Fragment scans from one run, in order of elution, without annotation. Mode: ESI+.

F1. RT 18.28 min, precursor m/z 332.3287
```
91.0892 <230>
119.0500 <28>
156.1270 <29>
171.1115 <33>
212.2723 <98>
227.0533 <59>
240.2418 <999>
255.0240 <27>
275.2860 <36>
287.1422 <129>
290.2479 <239>
291.1229 <23>
297.1466 <52>
314.2515 <302>
315.1473 <785>
315.7702 <45>
```

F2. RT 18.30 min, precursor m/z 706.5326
```
184.0327 <999>
185.0341 <31>
400.3102 <254>
689.4509 <39>
```

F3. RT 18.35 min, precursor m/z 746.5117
```
177.0184 <61>
183.9824 <50>
221.0811 <32>
309.2135 <45>
315.2667 <28>
415.2659 <32>
463.6724 <36>
518.3564 <103>
529.3187 <33>
547.4148 <999>
548.2960 <32>
605.5311 <51>
614.0776 <32>
643.4386 <30>
687.4705 <198>
728.5277 <262>
729.5621 <610>
734.7358 <35>
```

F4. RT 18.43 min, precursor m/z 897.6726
```
184.0721 <30>
341.2663 <77>
342.2698 <94>
343.2727 <38>
400.3396 <715>
401.3431 <999>
402.3456 <571>
```

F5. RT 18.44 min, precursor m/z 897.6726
```
341.2711 <22>
342.2317 <21>
400.3601 <717>
401.3298 <999>
402.2997 <570>
402.9095 <25>
496.3593 <55>
497.3270 <94>
498.3371 <73>
```

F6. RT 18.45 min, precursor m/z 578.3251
```
183.9962 <44>
240.1329 <106>
266.1042 <63>
321.9702 <540>
412.1069 <41>
424.3219 <52>
462.3740 <67>
488.2794 <147>
501.1780 <69>
517.2871 <40>
518.2724 <678>
519.2418 <999>
520.2139 <145>
535.3497 <48>
560.2065 <981>
561.1074 <145>
561.7430 <45>
569.9677 <87>
```

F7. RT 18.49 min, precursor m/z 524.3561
```
104.1066 <107>
184.0722 <999>
185.0757 <275>
186.0765 <190>
506.3466 <30>
```

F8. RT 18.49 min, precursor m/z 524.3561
```
184.0388 <889>
185.0308 <318>
186.0130 <214>
478.3209 <35>
496.3323 <27>
504.4092 <33>
506.3540 <999>
507.0808 <53>
```

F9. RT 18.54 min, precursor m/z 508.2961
```
104.1065 <999>
105.1097 <83>
184.0717 <96>
195.0568 <37>
196.0717 <35>
240.0980 <77>
313.2715 <87>
314.2761 <38>
342.6843 <72>
351.6903 <44>
462.2808 <50>
463.2801 <68>
478.3264 <307>
479.3289 <182>
480.2888 <42>
481.2913 <54>
498.8165 <40>
508.2895 <42>
```

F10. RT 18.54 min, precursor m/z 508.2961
```
104.1383 <130>
184.0340 <73>
240.0366 <38>
313.2487 <31>
342.4002 <266>
343.1512 <170>
351.8456 <71>
421.2218 <134>
460.3465 <36>
463.2991 <80>
469.3155 <137>
470.1473 <95>
476.3770 <70>
478.3480 <696>
479.3611 <259>
490.2959 <362>
498.7460 <999>
499.4580 <936>
```

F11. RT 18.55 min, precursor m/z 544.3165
```
104.1064 <133>
146.9807 <999>
184.0720 <429>
339.2869 <514>
361.2690 <55>
485.2606 <579>
```

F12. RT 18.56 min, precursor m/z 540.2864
```
183.9640 <422>
185.0261 <130>
258.0094 <48>
282.1467 <66>
427.2898 <54>
437.2324 <317>
481.2360 <195>
482.3020 <62>
488.6507 <105>
489.6752 <80>
495.3588 <48>
504.4235 <348>
507.1911 <142>
509.3631 <47>
522.3666 <999>
523.2764 <612>
524.1166 <55>
531.5966 <65>
```

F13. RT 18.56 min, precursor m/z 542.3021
```
104.1065 <919>
156.8325 <46>
157.1309 <43>
176.8191 <46>
184.0722 <999>
195.9620 <45>
243.2420 <45>
258.1077 <97>
299.1132 <65>
312.1172 <129>
349.3140 <42>
381.7616 <45>
428.9834 <49>
468.2352 <58>
483.2519 <138>
496.2560 <67>
524.2974 <109>
542.3049 <744>
```

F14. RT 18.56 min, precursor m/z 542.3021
```
183.9978 <233>
258.1120 <112>
341.3157 <28>
356.2108 <25>
412.1582 <33>
426.3138 <33>
438.2727 <27>
439.3069 <29>
440.3079 <32>
454.2795 <30>
468.3569 <23>
482.2692 <45>
483.2742 <64>
484.3142 <32>
496.3399 <23>
506.3646 <73>
524.3236 <999>
525.2311 <95>
```

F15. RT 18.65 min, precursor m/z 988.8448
```
478.4815 <191>
494.3596 <999>
496.3707 <611>
508.3610 <74>
518.6643 <35>
520.5190 <41>
597.4737 <184>
654.4978 <92>
683.7620 <29>
751.3901 <82>
812.7545 <90>
896.6108 <72>
927.4955 <273>
928.8070 <91>
929.7540 <35>
930.4796 <404>
953.0276 <61>
971.6719 <87>
```

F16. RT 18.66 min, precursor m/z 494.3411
```
104.1065 <542>
156.0123 <45>
161.0649 <45>
184.0717 <999>
194.8547 <59>
254.7355 <57>
255.0569 <62>
284.2783 <56>
356.7463 <78>
452.0334 <54>
470.4283 <57>
472.1578 <50>
```

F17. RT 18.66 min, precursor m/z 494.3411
```
184.0626 <364>
256.1016 <77>
392.9364 <32>
449.4674 <46>
463.8214 <270>
464.4305 <128>
465.4449 <27>
472.8865 <108>
474.9630 <23>
476.3253 <999>
477.4135 <83>
486.3557 <31>
494.3379 <297>
```

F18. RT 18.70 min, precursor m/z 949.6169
```
254.0711 <126>
452.4488 <84>
454.3115 <210>
496.3817 <999>
510.3298 <134>
601.7649 <151>
693.4945 <102>
785.5840 <147>
793.6542 <155>
838.6678 <197>
845.4563 <88>
846.3679 <182>
870.7635 <64>
890.6790 <66>
891.6251 <317>
915.6985 <195>
931.6414 <149>
932.7476 <279>
```

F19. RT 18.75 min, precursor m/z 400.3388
```
85.0005 <86>
239.1913 <140>
341.2699 <999>
342.2891 <43>
```

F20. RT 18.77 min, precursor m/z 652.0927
```
142.9745 <24>
170.9755 <118>
496.3862 <120>
497.3472 <179>
600.2244 <34>
633.4882 <23>
634.9849 <999>
```

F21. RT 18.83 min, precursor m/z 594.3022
```
183.9751 <612>
411.4140 <23>
475.2272 <65>
478.2993 <46>
534.2521 <512>
535.2432 <999>
576.3430 <24>
```

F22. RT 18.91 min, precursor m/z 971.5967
```
400.2653 <211>
459.2985 <86>
478.4011 <26>
496.3026 <104>
518.3191 <971>
519.2397 <49>
774.8027 <41>
910.5126 <999>
911.3303 <22>
941.3086 <33>
953.6421 <33>
```

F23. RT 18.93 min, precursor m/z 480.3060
```
339.2623 <999>
420.2454 <45>
421.2594 <63>
462.3201 <112>
```

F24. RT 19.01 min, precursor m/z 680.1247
```
104.1063 <172>
124.9984 <33>
184.0720 <999>
185.0756 <152>
186.0754 <26>
203.0034 <24>
352.2148 <29>
381.1765 <21>
459.2462 <151>
573.1161 <21>
```

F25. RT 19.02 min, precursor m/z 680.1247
```
184.0877 <999>
185.1333 <238>
351.2337 <276>
352.2422 <592>
368.0128 <95>
478.3418 <119>
496.4844 <199>
516.2222 <108>
518.2881 <895>
539.4453 <185>
619.3889 <235>
620.3050 <117>
629.1459 <147>
644.4912 <100>
655.7109 <90>
661.3094 <92>
662.4408 <602>
663.3563 <184>
```

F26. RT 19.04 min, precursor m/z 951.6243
```
437.3123 <95>
498.2419 <999>
560.2117 <122>
621.3607 <40>
829.5284 <221>
848.3257 <45>
872.5343 <39>
890.4631 <996>
891.3948 <31>
933.6486 <91>
```

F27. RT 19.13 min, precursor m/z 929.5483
```
292.9651 <62>
299.9876 <41>
313.2718 <238>
317.9967 <111>
330.9805 <40>
415.2202 <91>
433.2301 <588>
476.2704 <262>
513.1828 <122>
531.1940 <201>
538.2149 <135>
556.2249 <395>
569.2090 <443>
574.2359 <81>
587.2200 <134>
807.4369 <999>
825.4476 <347>
843.4545 <50>
```

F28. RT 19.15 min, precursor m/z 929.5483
```
415.2106 <66>
433.2120 <69>
476.2592 <999>
477.0576 <29>
538.2664 <22>
599.2481 <56>
807.4547 <301>
825.5288 <24>
850.5413 <26>
868.4834 <734>
869.5397 <21>
886.6106 <57>
911.4863 <38>
```

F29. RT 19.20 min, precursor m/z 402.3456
```
85.0637 <104>
86.0781 <38>
239.2250 <72>
240.2103 <95>
241.2839 <60>
341.2662 <110>
342.2628 <794>
343.2453 <999>
343.8929 <49>
384.4383 <92>
```

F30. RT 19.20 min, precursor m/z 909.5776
```
104.1069 <80>
116.0558 <65>
143.0934 <53>
167.9711 <47>
184.0717 <139>
218.9380 <49>
240.9810 <51>
254.0389 <61>
270.1678 <44>
272.8866 <44>
282.2777 <84>
313.2711 <934>
314.2747 <999>
315.2778 <441>
344.6920 <49>
385.1895 <59>
864.9388 <51>
```

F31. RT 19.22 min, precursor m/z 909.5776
```
313.2367 <97>
314.2575 <96>
315.2228 <62>
436.3424 <155>
437.2215 <177>
438.2218 <140>
454.2493 <674>
455.2719 <999>
456.2520 <699>
891.3429 <38>
```

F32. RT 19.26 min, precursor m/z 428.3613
```
248.2184 <138>
256.1050 <101>
265.2655 <121>
266.2238 <213>
267.2178 <140>
269.1453 <86>
270.1264 <207>
283.1770 <98>
284.1365 <219>
285.1421 <157>
298.1581 <177>
299.1663 <136>
312.1745 <176>
313.2341 <113>
326.2025 <91>
367.2766 <119>
368.2469 <811>
369.2572 <999>
```

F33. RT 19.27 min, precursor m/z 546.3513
```
184.0303 <381>
405.3087 <24>
487.3413 <111>
528.3772 <999>
529.3301 <82>
```

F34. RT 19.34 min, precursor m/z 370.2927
```
195.0607 <275>
227.2332 <64>
237.0823 <38>
261.2031 <147>
268.9246 <49>
294.9209 <140>
310.1654 <63>
311.1556 <237>
313.2827 <44>
324.3273 <39>
325.2220 <50>
328.3716 <48>
329.0074 <999>
335.2822 <94>
352.1553 <237>
353.1750 <879>
354.0812 <72>
355.0522 <188>
```

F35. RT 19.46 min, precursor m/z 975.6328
```
368.3561 <194>
413.1786 <225>
522.3163 <331>
549.3513 <249>
646.3898 <419>
647.4695 <310>
648.2473 <299>
654.7448 <331>
698.6538 <456>
819.1223 <231>
871.3209 <313>
872.4817 <999>
873.6863 <226>
914.6353 <645>
915.5604 <782>
917.2937 <481>
940.7449 <341>
945.6995 <394>
```

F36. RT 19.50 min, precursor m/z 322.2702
```
196.1872 <136>
203.2187 <143>
210.1957 <216>
250.1552 <213>
257.8483 <185>
262.2170 <282>
263.0630 <265>
264.3224 <170>
265.1805 <141>
265.9883 <137>
267.1164 <136>
276.0373 <133>
277.2115 <789>
279.2729 <164>
280.0760 <160>
286.2691 <205>
304.1791 <999>
305.3047 <727>
```

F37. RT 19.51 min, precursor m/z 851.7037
```
104.1066 <51>
184.0716 <75>
191.8601 <25>
335.0769 <22>
411.3735 <79>
426.3550 <999>
437.2032 <35>
445.2655 <140>
463.2724 <35>
491.2361 <216>
509.2481 <113>
618.0102 <29>
668.5344 <79>
705.3312 <26>
760.0457 <38>
780.0629 <26>
790.5092 <62>
792.5290 <376>
```

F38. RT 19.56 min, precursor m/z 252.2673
```
56.0791 <126>
67.0832 <150>
123.1349 <82>
124.0986 <110>
138.1500 <64>
151.1072 <85>
155.2050 <196>
180.0824 <179>
181.1121 <57>
192.1724 <81>
193.1050 <98>
194.2172 <138>
195.1386 <999>
208.2084 <65>
209.1322 <65>
210.2154 <218>
234.2201 <454>
235.1070 <161>
```

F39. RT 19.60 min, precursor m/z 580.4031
```
162.1171 <110>
184.0779 <978>
258.0947 <432>
364.3136 <156>
426.4000 <300>
439.3112 <253>
490.1353 <98>
498.1722 <84>
504.3599 <130>
517.4946 <85>
520.4958 <98>
521.2545 <203>
522.3533 <960>
528.6947 <117>
535.6478 <88>
544.3550 <107>
562.3433 <999>
563.3026 <144>
```

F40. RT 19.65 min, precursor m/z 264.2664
```
82.1101 <35>
95.0304 <46>
124.9676 <50>
134.8624 <41>
137.1202 <49>
138.0821 <65>
176.1890 <54>
178.1971 <135>
180.0270 <44>
189.0997 <35>
195.1410 <47>
204.0823 <576>
207.1384 <72>
210.2527 <45>
218.2247 <37>
222.1371 <67>
246.1704 <999>
247.2046 <176>
```

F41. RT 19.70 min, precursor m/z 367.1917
```
213.1462 <92>
227.1481 <239>
233.2066 <113>
241.0670 <160>
247.2477 <184>
255.1868 <262>
265.2752 <389>
269.1861 <395>
283.1342 <300>
293.1837 <271>
297.2538 <323>
307.1638 <274>
309.1283 <189>
311.2335 <454>
325.2751 <213>
335.2909 <107>
349.2760 <999>
350.0577 <167>
```

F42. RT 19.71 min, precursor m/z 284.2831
```
95.0721 <35>
122.0460 <35>
152.1313 <28>
202.1811 <34>
211.2032 <33>
212.1707 <65>
224.1036 <47>
224.9901 <57>
239.1570 <56>
242.2394 <44>
248.2328 <28>
249.1711 <62>
253.2517 <150>
254.2083 <233>
264.3040 <44>
265.2611 <183>
266.2068 <999>
267.1845 <294>
```

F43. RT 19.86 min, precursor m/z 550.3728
```
104.1065 <50>
184.0722 <999>
185.0757 <313>
186.0764 <199>
532.3630 <20>
```

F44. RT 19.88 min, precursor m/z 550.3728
```
183.9888 <943>
184.9662 <322>
185.9771 <196>
356.2688 <29>
409.3119 <31>
530.4585 <49>
532.3365 <999>
533.1708 <78>
```

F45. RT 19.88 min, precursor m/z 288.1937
```
106.0857 <999>
177.0656 <35>
178.0698 <103>
224.9646 <24>
227.1990 <354>
231.1693 <33>
270.2426 <57>
```

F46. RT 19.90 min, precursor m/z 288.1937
```
106.0213 <999>
164.1154 <37>
167.0701 <34>
203.2175 <37>
207.2592 <29>
217.1434 <39>
224.0054 <35>
227.1867 <224>
228.2253 <116>
229.0916 <72>
231.0257 <62>
232.2070 <84>
242.2881 <29>
243.1664 <40>
245.2598 <46>
253.2076 <45>
270.1698 <247>
271.1250 <241>
```

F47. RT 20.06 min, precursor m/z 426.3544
```
153.0539 <25>
156.9813 <33>
177.1495 <25>
181.1205 <25>
195.1919 <33>
213.0716 <24>
227.1046 <49>
241.0841 <80>
247.1867 <133>
255.0611 <99>
265.1677 <250>
269.1972 <154>
283.1209 <244>
297.1441 <200>
311.1259 <182>
325.2226 <54>
367.2422 <999>
368.2694 <80>
```

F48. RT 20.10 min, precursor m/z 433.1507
```
215.1341 <99>
223.0329 <78>
239.1132 <44>
244.9857 <77>
271.3392 <101>
279.1153 <321>
280.1237 <40>
318.9791 <45>
320.8969 <670>
322.1770 <40>
322.9775 <322>
335.0710 <999>
359.2220 <82>
377.0515 <835>
378.0495 <52>
390.9193 <101>
415.2324 <186>
416.3504 <59>
```

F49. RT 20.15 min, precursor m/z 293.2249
```
138.0310 <115>
164.0837 <127>
178.1872 <114>
183.1037 <91>
197.1316 <121>
201.1079 <122>
209.0940 <142>
211.1289 <204>
221.1356 <999>
223.0841 <145>
225.0932 <87>
236.1415 <712>
237.0746 <176>
250.1920 <407>
251.1287 <207>
265.0992 <81>
275.1432 <152>
276.2361 <105>
```

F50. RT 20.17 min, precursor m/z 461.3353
```
289.2598 <214>
303.1168 <177>
308.2209 <400>
327.1744 <158>
387.3133 <281>
398.2794 <188>
401.2366 <412>
403.2434 <261>
404.3709 <154>
415.1842 <168>
418.4033 <238>
419.2996 <616>
425.3263 <646>
438.9187 <244>
443.2471 <895>
444.2940 <999>
445.2921 <139>
451.9400 <549>
```

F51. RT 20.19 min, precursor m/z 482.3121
```
283.1024 <39>
339.2479 <43>
340.2893 <42>
341.2675 <192>
421.3463 <29>
462.3820 <32>
464.2810 <999>
465.3418 <221>
```

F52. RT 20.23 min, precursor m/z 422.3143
```
195.1438 <43>
269.1820 <39>
271.1719 <40>
294.2340 <52>
295.1865 <86>
311.2394 <62>
312.3127 <45>
313.2641 <163>
331.2759 <164>
349.2115 <33>
359.1046 <49>
362.1775 <42>
363.2450 <999>
376.3248 <51>
377.3900 <245>
387.2733 <130>
404.3260 <272>
405.3505 <480>
```

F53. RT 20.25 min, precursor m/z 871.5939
```
544.3983 <146>
545.5280 <142>
566.4733 <106>
567.3591 <230>
568.2959 <81>
589.4029 <82>
670.9354 <86>
686.1208 <217>
686.7615 <999>
767.5223 <114>
768.4508 <169>
777.4827 <142>
797.4424 <470>
810.4795 <113>
811.5962 <88>
841.2704 <175>
853.5204 <414>
854.5494 <209>
```

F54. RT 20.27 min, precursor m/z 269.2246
```
131.0622 <71>
133.0773 <97>
135.0945 <76>
147.0829 <89>
157.1384 <64>
159.1663 <147>
161.1428 <91>
171.1729 <120>
173.1574 <197>
175.2115 <71>
185.0665 <269>
187.1819 <173>
199.1493 <243>
213.1655 <312>
227.2044 <271>
233.2362 <131>
241.2494 <234>
251.1533 <999>
```

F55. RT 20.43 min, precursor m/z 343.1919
```
195.1758 <81>
207.0222 <92>
211.1603 <63>
231.0744 <141>
243.3085 <126>
251.2114 <153>
255.2505 <75>
269.2023 <112>
282.2280 <72>
283.2220 <146>
284.0694 <132>
286.2083 <70>
298.2342 <127>
299.1416 <89>
300.8729 <98>
307.2083 <67>
325.2097 <999>
326.3150 <129>
```

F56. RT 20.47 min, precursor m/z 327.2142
```
98.9836 <22>
327.2144 <999>
```

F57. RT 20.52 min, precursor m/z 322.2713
```
92.9002 <25>
96.0150 <29>
187.1462 <45>
188.1502 <94>
202.1302 <35>
202.1640 <75>
211.7973 <26>
212.1503 <114>
219.8567 <29>
229.1576 <31>
230.1605 <226>
308.0232 <25>
322.2696 <999>
```

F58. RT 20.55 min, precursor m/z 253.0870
```
138.0368 <305>
139.0238 <44>
161.1313 <51>
169.0545 <38>
178.1336 <124>
179.1829 <46>
181.2052 <63>
193.1663 <75>
194.2291 <54>
195.0950 <146>
196.1436 <894>
197.0621 <34>
211.0929 <295>
217.2386 <53>
221.2148 <31>
225.2664 <45>
235.1639 <999>
236.1582 <493>
```

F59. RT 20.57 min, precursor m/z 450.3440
```
113.1533 <51>
275.0824 <54>
289.1862 <52>
307.1338 <114>
321.2080 <84>
374.2231 <54>
387.1918 <151>
390.2203 <102>
391.2529 <465>
392.2540 <81>
394.3399 <62>
405.2686 <999>
406.3895 <55>
407.4392 <62>
414.4805 <66>
432.2787 <443>
433.3387 <99>
434.1290 <65>
```

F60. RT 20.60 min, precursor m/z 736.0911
```
172.0441 <215>
172.7851 <22>
184.0091 <552>
185.0155 <110>
349.1537 <47>
352.2350 <28>
673.4706 <20>
676.0505 <999>
677.2439 <40>
717.4291 <28>
718.1538 <210>
719.0876 <144>
```

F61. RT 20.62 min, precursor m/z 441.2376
```
185.1112 <27>
269.1686 <29>
283.2127 <56>
313.3199 <32>
343.2170 <45>
367.1457 <999>
367.9438 <39>
378.2819 <20>
411.1668 <35>
423.2428 <133>
424.3102 <27>
```

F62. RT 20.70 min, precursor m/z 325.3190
```
151.0761 <75>
213.1095 <120>
233.1822 <67>
237.1743 <77>
249.1285 <71>
251.1822 <95>
255.2163 <88>
265.1496 <222>
267.1488 <164>
268.2090 <160>
269.2823 <84>
279.1892 <163>
280.2464 <943>
283.2218 <81>
289.2503 <142>
293.2281 <133>
307.2542 <999>
308.2739 <132>
```

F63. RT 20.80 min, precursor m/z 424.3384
```
137.1146 <124>
144.0767 <97>
195.1756 <109>
245.2379 <370>
263.2498 <258>
294.3044 <158>
295.0836 <139>
327.2519 <93>
343.3674 <83>
350.3164 <638>
351.3197 <178>
356.1817 <111>
365.2450 <794>
366.1534 <177>
379.3617 <452>
383.1721 <125>
406.2525 <991>
407.3473 <999>
```

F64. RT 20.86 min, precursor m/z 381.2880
```
190.1505 <38>
191.2076 <41>
203.1415 <41>
204.1590 <65>
205.1304 <55>
245.1692 <36>
246.2110 <50>
247.2115 <60>
261.2034 <44>
269.2013 <96>
270.2188 <92>
271.2128 <234>
287.1950 <259>
288.2109 <276>
289.2397 <879>
307.2180 <61>
361.2922 <64>
363.2642 <999>
```

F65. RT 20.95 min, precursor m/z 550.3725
```
104.1065 <440>
105.1097 <130>
124.9992 <66>
184.0722 <999>
185.0757 <343>
186.0764 <222>
532.3619 <40>
```

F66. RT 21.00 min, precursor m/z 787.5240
```
184.0721 <105>
185.0753 <9>
283.2613 <6>
383.2541 <14>
426.2631 <10>
427.2602 <44>
483.2869 <30>
501.2969 <22>
787.5250 <999>
```

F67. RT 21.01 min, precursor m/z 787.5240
```
183.9667 <140>
383.1822 <109>
426.2007 <145>
427.2040 <999>
428.2346 <264>
483.2950 <296>
484.3476 <71>
501.3071 <159>
669.5472 <135>
670.5344 <149>
726.5182 <75>
```

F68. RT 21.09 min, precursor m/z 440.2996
```
266.2824 <651>
267.2860 <368>
268.2892 <999>
284.2928 <193>
285.2961 <141>
286.2996 <372>
365.2624 <32>
366.2647 <138>
422.2906 <159>
440.2997 <97>
```

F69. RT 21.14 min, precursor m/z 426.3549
```
177.1022 <24>
195.1395 <40>
213.0975 <33>
227.0626 <29>
241.0516 <92>
247.2654 <113>
255.0362 <84>
265.1867 <249>
269.1098 <133>
283.1633 <148>
297.1532 <160>
311.1572 <131>
312.1728 <24>
325.1555 <49>
367.2144 <999>
368.2682 <69>
408.1231 <123>
409.1929 <24>
```

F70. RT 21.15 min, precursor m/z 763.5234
```
383.3030 <159>
403.2649 <778>
404.2438 <170>
426.3055 <121>
427.2548 <999>
428.2030 <219>
459.3333 <174>
477.2842 <204>
483.2579 <229>
501.2281 <179>
645.5004 <207>
646.5715 <128>
```

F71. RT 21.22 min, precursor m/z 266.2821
```
95.1293 <49>
123.1371 <58>
136.1692 <51>
151.1828 <140>
152.1119 <65>
165.2033 <41>
176.1047 <62>
178.1733 <47>
180.1401 <67>
190.9739 <40>
194.1909 <178>
206.2041 <81>
207.1568 <61>
208.2384 <137>
209.1125 <999>
210.1301 <74>
248.2436 <627>
249.1510 <152>
```

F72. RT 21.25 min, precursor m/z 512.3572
```
184.0017 <136>
184.9748 <62>
186.0022 <47>
439.4302 <119>
492.3267 <26>
493.4531 <33>
494.3446 <999>
495.3202 <47>
```

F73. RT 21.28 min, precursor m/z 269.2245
```
131.1325 <146>
135.1268 <105>
143.0279 <111>
145.0602 <178>
157.0392 <293>
159.0735 <157>
171.0885 <911>
173.1637 <195>
185.1790 <754>
187.1101 <467>
199.2009 <999>
201.1271 <395>
213.0959 <511>
223.2767 <96>
227.2292 <467>
237.2363 <179>
241.2201 <241>
251.1781 <491>
```

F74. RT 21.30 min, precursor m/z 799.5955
```
184.1959 <91>
485.2849 <90>
498.3462 <90>
518.3131 <86>
519.2356 <999>
525.2544 <85>
526.5175 <85>
594.4100 <86>
614.6934 <110>
629.3723 <90>
725.5498 <351>
726.4530 <122>
738.5098 <323>
740.5120 <255>
763.3344 <113>
768.3877 <93>
781.5126 <419>
782.6956 <325>
```

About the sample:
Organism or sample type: Mus musculus
Study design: Lipidomics of mouse lungs during normal postnatal development, comparing post-natal day 7, day 14 and adult animals. Lipid fractions from a modified Folch extraction were analysed by LC-MS/MS.
Material: lung
Strain: C57BL/6J
Method: LC-MS/MS lipidomics, HSS T3 column, Velos Orbitrap, positive mode
Project: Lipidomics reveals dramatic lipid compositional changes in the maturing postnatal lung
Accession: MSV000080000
